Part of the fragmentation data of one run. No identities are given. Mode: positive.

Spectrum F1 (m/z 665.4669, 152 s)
665.4606 (1000), 100.1129 (258), 638.3135 (26), 605.2218 (17), 663.3233 (16), 581.2530 (14), 83.0875 (13), 447.1535 (13), 637.3036 (12), 654.3353 (12)

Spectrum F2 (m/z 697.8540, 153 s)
637.3044 (1000), 659.2848 (528), 638.3058 (373), 581.2432 (345), 697.8472 (95), 582.2465 (91), 525.1772 (85)

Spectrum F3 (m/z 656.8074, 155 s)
639.3106 (1000), 637.3063 (954), 583.2479 (370), 581.2441 (334), 656.8071 (332), 654.3332 (143), 640.3111 (95), 527.1854 (84), 582.2466 (83), 525.1830 (79)

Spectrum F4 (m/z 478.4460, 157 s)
478.4457 (1000), 88.1129 (680), 461.3170 (96), 461.3761 (84), 418.1872 (80), 395.1745 (55), 443.3398 (53), 415.3640 (51), 88.0739 (42), 436.1776 (35)

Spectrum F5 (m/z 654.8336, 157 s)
637.3029 (1000), 581.2411 (570), 638.3087 (542), 525.1797 (169), 582.2465 (161), 337.0235 (55), 393.0867 (54)

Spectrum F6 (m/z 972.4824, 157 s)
637.3028 (1000), 654.3304 (386), 972.4791 (282), 581.2408 (167)

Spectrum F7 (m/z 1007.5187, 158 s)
637.3057 (1000), 724.3967 (803), 947.5141 (317), 1007.5184 (254), 654.3309 (242), 581.2460 (129), 370.3015 (120), 369.2962 (89), 737.2778 (57), 946.5074 (46)

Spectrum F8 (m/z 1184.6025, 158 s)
531.2731 (1000), 1184.5979 (486), 637.3041 (112), 548.3008 (97), 397.2001 (56), 654.3299 (44)

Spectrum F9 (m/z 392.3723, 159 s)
392.3743 (1000), 149.0217 (204), 150.0266 (108), 151.0937 (72), 271.9402 (71), 167.0379 (70), 357.3099 (42), 309.1649 (37), 280.1587 (35), 168.0339 (20)

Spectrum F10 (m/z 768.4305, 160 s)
768.4339 (1000), 669.3297 (288), 132.1376 (157), 613.2694 (56), 369.1859 (15), 132.1117 (13)

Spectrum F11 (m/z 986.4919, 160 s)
682.3616 (1000), 637.3010 (837), 986.4980 (502), 654.3348 (204), 581.2393 (143), 683.3685 (68), 684.3651 (46)

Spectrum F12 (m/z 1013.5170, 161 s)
736.4105 (1000), 637.3040 (971), 1013.5200 (555), 654.3294 (226), 659.2802 (103), 893.2612 (86), 581.2418 (78), 376.3170 (69)

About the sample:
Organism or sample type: Homo sapiens
Sample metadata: material: plasma; clinical group: scleroderma with PAH; treatment: peak exercise; method: reversed-phase LC-MS, positive mode, QTOF
Project: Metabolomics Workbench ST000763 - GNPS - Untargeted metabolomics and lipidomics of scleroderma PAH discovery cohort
